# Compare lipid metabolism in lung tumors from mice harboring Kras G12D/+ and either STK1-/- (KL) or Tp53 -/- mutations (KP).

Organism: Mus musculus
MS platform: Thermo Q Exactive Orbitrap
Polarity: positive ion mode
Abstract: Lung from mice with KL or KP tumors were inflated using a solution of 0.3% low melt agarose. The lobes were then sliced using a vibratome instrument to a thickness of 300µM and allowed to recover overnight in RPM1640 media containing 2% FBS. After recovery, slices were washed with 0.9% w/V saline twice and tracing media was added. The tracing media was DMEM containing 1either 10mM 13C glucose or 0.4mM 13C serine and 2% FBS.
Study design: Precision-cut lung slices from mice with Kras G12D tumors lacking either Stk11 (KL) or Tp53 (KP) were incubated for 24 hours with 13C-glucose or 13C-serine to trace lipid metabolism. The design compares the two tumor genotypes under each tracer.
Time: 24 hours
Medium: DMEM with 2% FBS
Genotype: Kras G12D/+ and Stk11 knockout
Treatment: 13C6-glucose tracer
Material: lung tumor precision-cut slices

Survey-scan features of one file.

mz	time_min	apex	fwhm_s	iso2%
711.495	10.60	3.8e6	5	-
729.505	10.60	3.3e6	5	-
747.516	10.60	3.2e6	6	10
793.498	10.60	2.6e6	5	-
926.574	10.60	4.5e6	5	-
625.409	10.60	1.2e6	5	-
929.584	10.61	2.6e6	6	16
775.567	10.61	2.3e6	14	-
884.563	10.61	1.2e6	4	-
1492.009	10.62	4.8e6	4	-
661.527	10.62	1.2e6	5	-
905.580	10.63	2.2e6	8	-
735.547	10.64	1.4e6	6	-
713.533	10.64	1.1e6	4	59
727.520	10.65	1.2e7	6	10
564.537	10.65	1.1e7	6	-
562.530	10.65	1.1e7	5	-
734.496	10.65	9.0e6	9	9
566.543	10.65	8.9e6	5	-
1448.014	10.65	8.1e6	4	38
560.523	10.65	7.0e6	6	-
743.482	10.65	6.7e6	5	-
774.563	10.65	4.9e6	17	-
703.500	10.65	4.6e6	5	12
561.527	10.65	4.5e6	6	-
756.586	10.65	3.9e6	5	59
558.516	10.65	3.9e6	6	-
559.520	10.65	3.7e6	6	-
1459.016	10.65	3.4e6	5	33
754.580	10.65	3.0e6	8	-
1463.976	10.65	2.9e6	5	59
739.559	10.65	2.3e6	3	81
737.554	10.65	2.0e6	5	-
556.510	10.65	1.7e6	6	-
743.543	10.65	1.6e6	5	-
576.577	10.65	1.4e6	6	-
1454.034	10.65	1.2e6	6	84
784.584	10.65	1.1e6	3	-
575.574	10.65	1.1e6	5	-
749.502	10.65	1.1e6	5	-
677.494	10.66	6.7e6	14	-
568.550	10.66	3.3e6	5	19
752.573	10.66	2.5e6	6	-
780.550	10.66	1.8e6	7	-
557.513	10.66	1.7e6	5	-
1420.984	10.66	1.5e6	5	54
578.584	10.66	1.1e6	7	-
1461.059	10.66	1.1e6	4	73
572.563	10.66	1.1e6	5	-
1604.026	10.67	7.5e6	4	44
574.570	10.67	1.4e6	5	-
838.558	10.67	8.0e6	10	16
909.588	10.67	1.7e6	6	56
906.517	10.67	1.4e6	6	-
1465.038	10.67	1.2e6	4	-
803.521	10.68	1.1e7	6	16
821.532	10.68	5.7e6	6	-
786.515	10.68	2.5e6	17	-
686.524	10.68	1.8e6	13	-
688.530	10.68	1.6e6	7	-
1621.049	10.68	1.5e6	4	70
913.602	10.68	1.3e6	5	109
844.579	10.68	1.3e6	5	-
1783.082	10.68	1.0e6	2	63
1766.057	10.69	3.1e6	5	48
689.534	10.69	2.7e6	14	77
678.496	10.69	1.8e6	14	-
809.541	10.69	1.8e6	6	-
684.517	10.69	1.3e6	14	-
776.542	10.69	1.2e6	5	-
664.490	10.70	3.9e6	5	-
822.563	10.70	3.9e6	6	-
608.464	10.70	3.5e6	6	-
905.514	10.70	2.4e6	6	-
878.798	10.70	2.4e6	14	-
667.500	10.70	2.4e6	5	22
587.503	10.70	1.8e6	6	-
1556.025	10.70	1.7e6	11	50
1580.024	10.70	1.6e6	5	-
847.747	10.70	1.5e6	10	-
665.605	10.70	1.1e6	9	-
737.510	10.71	5.5e6	5	-
755.521	10.71	5.1e6	4	21
779.521	10.71	4.8e6	4	15
887.545	10.71	4.7e6	6	-
1742.058	10.71	2.7e6	4	67
1718.057	10.71	2.7e6	5	49
750.506	10.71	2.2e6	4	-
753.516	10.71	1.9e6	4	-
555.292	10.71	1.8e6	6	-
782.569	10.71	1.6e6	6	-
583.507	10.71	1.5e6	5	-
1430.835	10.71	1.4e6	5	-
843.537	10.71	1.4e6	5	-
699.543	10.71	1.2e6	8	-
1694.056	10.71	1.1e6	5	-
857.514	10.71	1.1e6	5	-
692.544	10.71	1.0e6	6	-
855.568	10.72	6.4e6	6	14
614.553	10.72	3.2e6	12	-
773.532	10.72	3.2e6	4	-
669.636	10.72	3.0e6	13	-
616.560	10.72	2.2e6	12	-
874.582	10.72	1.8e6	4	-
889.602	10.72	1.7e6	4	109
868.563	10.72	1.7e6	5	69
885.587	10.72	1.6e6	4	95
872.576	10.72	1.6e6	4	-
893.615	10.72	1.4e6	5	-
611.542	10.72	1.4e6	12	-
945.772	10.72	1.3e6	9	-
838.542	10.73	5.8e6	5	18
746.532	10.73	4.5e6	5	-
750.564	10.73	3.4e6	4	-
753.574	10.73	3.0e6	4	-
790.560	10.73	2.5e6	3	-
665.494	10.73	1.4e6	6	-
853.538	10.73	1.4e6	4	-
881.514	10.73	1.4e6	5	-
932.796	10.73	1.3e6	11	-
601.509	10.74	1.1e7	12	-
688.490	10.74	3.1e6	5	-
612.546	10.74	3.0e6	11	-
928.588	10.74	2.0e6	5	-
882.753	10.74	1.6e6	10	-
888.574	10.74	1.5e6	4	-
995.788	10.74	1.3e6	12	-
763.607	10.74	1.3e6	3	107
761.541	10.74	1.1e6	6	-
836.564	10.74	1.1e6	5	-
713.543	10.74	2.7e6	7	89
1517.012	10.74	2.2e6	10	-
628.518	10.74	1.6e6	10	-
540.497	10.74	1.5e6	5	-
770.532	10.74	1.1e6	9	-
634.480	10.74	1.1e6	4	-
537.487	10.75	8.0e6	4	8
817.498	10.75	2.6e6	5	-
711.536	10.75	2.4e6	6	-
638.553	10.75	2.1e6	10	72
1654.041	10.75	1.4e6	4	-
726.526	10.75	1.4e6	4	-
827.594	10.75	1.2e6	10	-
824.581	10.75	1.2e6	9	-
637.549	10.75	1.1e6	8	-
729.517	10.76	4.3e6	6	-
811.521	10.76	3.2e6	6	-
1607.046	10.76	2.4e6	6	-
910.551	10.76	1.8e6	8	-
709.530	10.76	1.7e6	6	-
1582.038	10.76	1.6e6	5	85
828.595	10.76	1.5e6	6	-
737.542	10.76	1.2e6	4	-
627.515	10.77	9.0e6	9	-
801.536	10.77	6.5e6	6	12
1590.025	10.77	2.7e6	5	65
1468.010	10.77	2.7e6	5	-
1630.041	10.77	2.6e6	5	-
787.521	10.77	2.3e6	13	-
1516.008	10.77	2.3e6	10	-
760.511	10.78	7.5e6	15	13
636.546	10.78	2.2e6	9	-
634.539	10.78	1.9e6	9	-
800.580	10.78	1.7e6	16	-
832.609	10.78	1.6e6	5	-
825.581	10.78	1.1e6	11	-
926.574	10.79	5.5e6	10	-
1608.053	10.79	2.7e6	9	-
830.603	10.79	2.0e6	5	-
763.570	10.79	1.8e6	6	-
826.590	10.79	1.4e6	6	-
1610.058	10.79	1.4e6	9	-
1555.021	10.79	1.3e6	6	-
583.528	10.79	1.1e6	7	-
767.552	10.80	8.9e6	8	19
590.553	10.80	7.3e6	8	-
588.546	10.80	7.0e6	8	-
592.560	10.80	4.9e6	8	-
586.539	10.80	4.6e6	8	-
1559.050	10.80	4.0e6	5	43
1548.045	10.80	3.7e6	6	35
1566.025	10.80	3.7e6	6	54
584.532	10.80	2.8e6	7	-
784.609	10.80	2.2e6	8	44
647.422	10.80	2.1e6	7	-
728.511	10.80	2.0e6	10	-
783.606	10.80	1.7e6	6	-
751.529	10.80	1.6e6	6	-
1531.021	10.80	1.3e6	8	55
761.564	10.80	1.2e6	7	-
777.587	10.80	1.1e6	5	-
581.521	10.80	1.0e6	9	-
722.532	10.80	9.8e6	6	19
725.542	10.80	6.3e6	6	14
512.467	10.80	4.1e6	8	15
587.543	10.80	2.9e6	7	-
909.548	10.80	2.8e6	9	-
780.596	10.80	2.8e6	8	104
778.589	10.80	2.1e6	7	-
1656.054	10.80	1.8e6	10	-
1517.071	10.80	1.2e6	6	-
739.589	10.80	1.2e6	6	-
585.536	10.81	2.1e6	7	-
735.574	10.81	1.5e6	6	89
767.583	10.81	1.2e6	6	-
804.595	10.81	1.1e6	9	-
777.536	10.82	6.7e6	7	15
1511.051	10.82	6.3e6	6	39
1500.046	10.82	6.1e6	6	48
580.519	10.82	4.9e6	8	-
1449.016	10.82	2.7e6	6	-
806.603	10.82	1.5e6	7	61
582.526	10.82	1.3e6	9	-
608.532	10.82	1.3e6	11	-
750.526	10.83	5.0e6	8	-
1524.046	10.83	4.6e6	6	38
1535.050	10.83	3.6e6	6	50
1632.055	10.83	3.4e6	9	-
610.539	10.83	2.2e6	10	-
779.593	10.83	1.6e6	7	-
1657.057	10.83	1.6e6	6	-
593.562	10.83	1.6e6	7	-
1572.044	10.83	1.2e6	7	-
1452.026	10.83	1.0e6	7	-
791.552	10.84	7.1e6	7	-
1609.057	10.84	2.4e6	8	-
1473.015	10.84	1.9e6	7	-
776.583	10.84	1.4e6	8	-
861.548	10.85	9.4e6	12	-
795.565	10.85	5.3e6	8	-
594.567	10.85	2.0e6	7	-
802.591	10.85	1.2e6	8	-
586.519	10.85	1.0e6	6	-
905.584	10.86	5.5e6	7	-
801.552	10.86	2.4e6	5	-
793.498	10.86	2.1e6	8	-
806.566	10.86	1.3e6	11	-
798.563	10.87	3.0e6	12	-
750.563	10.87	6.5e6	5	16
769.498	10.87	5.7e6	10	-
888.558	10.87	3.9e6	7	-
725.559	10.87	1.2e6	5	-
916.600	10.87	1.0e6	3	-
910.579	10.88	1.2e7	5	-
538.482	10.88	2.4e6	6	-
715.654	10.88	1.9e6	11	38
905.817	10.88	1.1e6	8	-
1243.752	10.88	1.1e6	6	-
753.573	10.88	1.1e6	5	-
510.487	10.89	5.2e6	5	-
877.795	10.89	4.0e6	9	-
906.588	10.89	2.7e6	7	-
874.785	10.89	2.6e6	24	30
944.769	10.89	2.2e6	10	-
693.516	10.89	2.0e6	7	-
611.474	10.89	1.7e6	5	-
892.569	10.89	1.1e6	6	-
784.540	10.89	1.1e6	4	-
794.502	10.89	1.0e6	7	-
928.833	10.90	5.7e6	10	26
668.633	10.90	4.9e6	11	14
930.790	10.90	4.8e6	23	-
900.801	10.90	4.5e6	12	-
884.805	10.90	2.3e6	10	-
862.624	10.90	1.8e6	7	-
763.523	10.90	1.1e6	7	-
649.518	10.91	1.2e7	6	12
968.769	10.91	1.2e7	22	-
690.506	10.91	8.3e6	8	-
821.532	10.91	4.9e6	5	14
796.548	10.91	4.5e6	5	-
752.542	10.91	4.3e6	6	-
927.810	10.91	3.8e6	8	-
800.521	10.91	3.4e6	5	-
1244.784	10.91	3.3e6	5	29
735.516	10.91	2.7e6	5	-
856.774	10.91	2.4e6	19	-
868.569	10.91	2.3e6	5	-
566.513	10.91	2.2e6	5	-
794.722	10.91	2.1e6	10	-
871.757	10.91	2.1e6	9	-
890.816	10.91	2.0e6	8	-
664.602	10.91	1.9e6	9	-
880.774	10.91	1.6e6	9	-
952.833	10.91	1.5e6	8	54
652.527	10.91	1.2e6	4	-
892.600	10.92	1.7e6	5	-
994.785	10.92	1.5e6	10	-
566.418	10.92	1.5e6	5	-
1249.738	10.92	1.4e6	5	-
732.552	10.92	1.1e6	9	-
568.534	10.94	6.5e6	5	-
903.810	10.94	4.4e6	10	-
912.593	10.94	3.2e6	11	-
612.591	10.94	3.2e6	8	-
901.804	10.94	3.1e6	14	-
864.559	10.94	3.0e6	7	-
1024.677	10.94	2.1e6	5	-
885.809	10.94	1.7e6	8	-
928.813	10.94	1.6e6	7	-
1209.746	10.94	1.5e6	6	-
1033.648	10.94	1.3e6	5	-
681.563	10.94	1.2e6	3	-
1569.043	10.94	1.1e6	6	-
628.528	10.94	1.2e7	10	15
776.522	10.94	4.4e6	5	-
796.578	10.94	4.2e6	5	16
1546.056	10.94	3.5e6	4	-
803.552	10.94	3.2e6	5	-
834.527	10.94	3.1e6	8	-
1570.057	10.94	2.9e6	4	45
870.753	10.94	2.8e6	12	-
757.574	10.94	2.0e6	5	-
779.552	10.94	1.8e6	4	-
1594.057	10.94	1.4e6	4	-
683.569	10.94	1.4e6	4	110
687.582	10.94	1.2e6	4	-
639.497	10.94	1.2e6	5	63
820.578	10.95	6.7e6	5	15
731.532	10.95	6.0e6	13	-
714.505	10.95	5.7e6	6	-
810.527	10.95	5.1e6	14	-
634.480	10.95	3.9e6	5	18
713.510	10.95	3.6e6	4	-
749.532	10.95	2.4e6	4	-
819.514	10.95	2.2e6	4	-
1009.648	10.95	1.9e6	4	-
637.490	10.95	1.5e6	5	-
779.532	10.95	1.0e6	6	-
888.591	10.96	6.5e6	7	16
928.590	10.96	2.6e6	6	-
751.558	10.97	1.9e6	5	-
891.605	10.97	1.0e6	6	-
1475.030	10.98	2.9e6	5	50
1642.077	10.98	2.1e6	4	53
1425.016	10.98	2.0e6	7	-
705.553	10.98	2.0e6	5	-
637.518	10.98	1.8e6	9	-
914.574	10.98	1.7e6	6	-
1455.048	10.98	1.7e6	7	-
1451.031	10.99	6.4e6	5	-
891.534	10.99	1.7e6	4	-
780.537	11.00	6.2e6	8	-
891.578	11.00	1.2e6	5	-
1359.015	11.01	1.2e7	4	36
700.487	11.01	6.2e6	5	-
1548.058	11.01	1.7e6	7	-
1426.019	11.01	1.6e6	6	-
873.546	11.01	1.3e6	5	-
616.528	11.01	1.0e6	8	-
707.602	11.01	8.7e6	7	-
862.579	11.01	4.0e6	6	-
613.518	11.01	3.3e6	9	-
561.523	11.01	2.1e6	4	-
754.527	11.01	1.8e6	6	-
1592.063	11.01	1.6e6	5	-
1523.053	11.01	1.1e6	6	-
755.532	11.02	3.5e6	8	-
821.552	11.02	2.7e6	5	-
867.535	11.03	1.1e6	4	-
1401.016	11.04	1.2e7	4	42
855.652	11.04	4.9e6	5	14
1407.036	11.04	4.8e6	5	53
559.529	11.04	4.1e6	5	-
752.582	11.04	2.7e6	5	-
1411.049	11.04	2.7e6	5	84
1593.066	11.04	2.0e6	4	-
1568.063	11.04	1.9e6	4	-
820.548	11.04	1.8e6	5	-
1496.040	11.04	1.3e6	4	-
773.654	11.04	1.1e6	5	-
576.587	11.05	7.7e6	5	-
570.566	11.05	7.0e6	5	-
1446.026	11.05	4.1e6	4	42
770.643	11.05	2.5e6	6	-
686.509	11.05	1.4e6	4	-
749.603	11.05	1.3e6	5	-
765.626	11.05	1.1e6	5	-
1435.130	11.05	1.1e6	3	-
562.539	11.06	1.2e7	5	-
729.536	11.06	1.1e7	4	-
578.593	11.06	8.5e6	5	-
574.580	11.06	8.0e6	5	-
580.600	11.06	7.9e6	5	-
561.536	11.06	6.8e6	5	-
756.596	11.06	5.2e6	5	98
572.573	11.06	5.1e6	5	-
1081.699	11.06	5.1e6	5	25
582.607	11.06	4.1e6	5	-
741.575	11.06	3.2e6	5	-
739.571	11.06	3.0e6	5	-
766.630	11.06	2.3e6	4	93
737.564	11.06	2.1e6	6	-
743.584	11.06	2.1e6	5	74
750.576	11.06	1.4e6	4	-
764.623	11.06	1.2e6	7	-
563.543	11.07	9.3e6	5	-
560.533	11.07	6.4e6	5	-
748.548	11.07	6.0e6	5	-
840.557	11.07	4.4e6	5	-
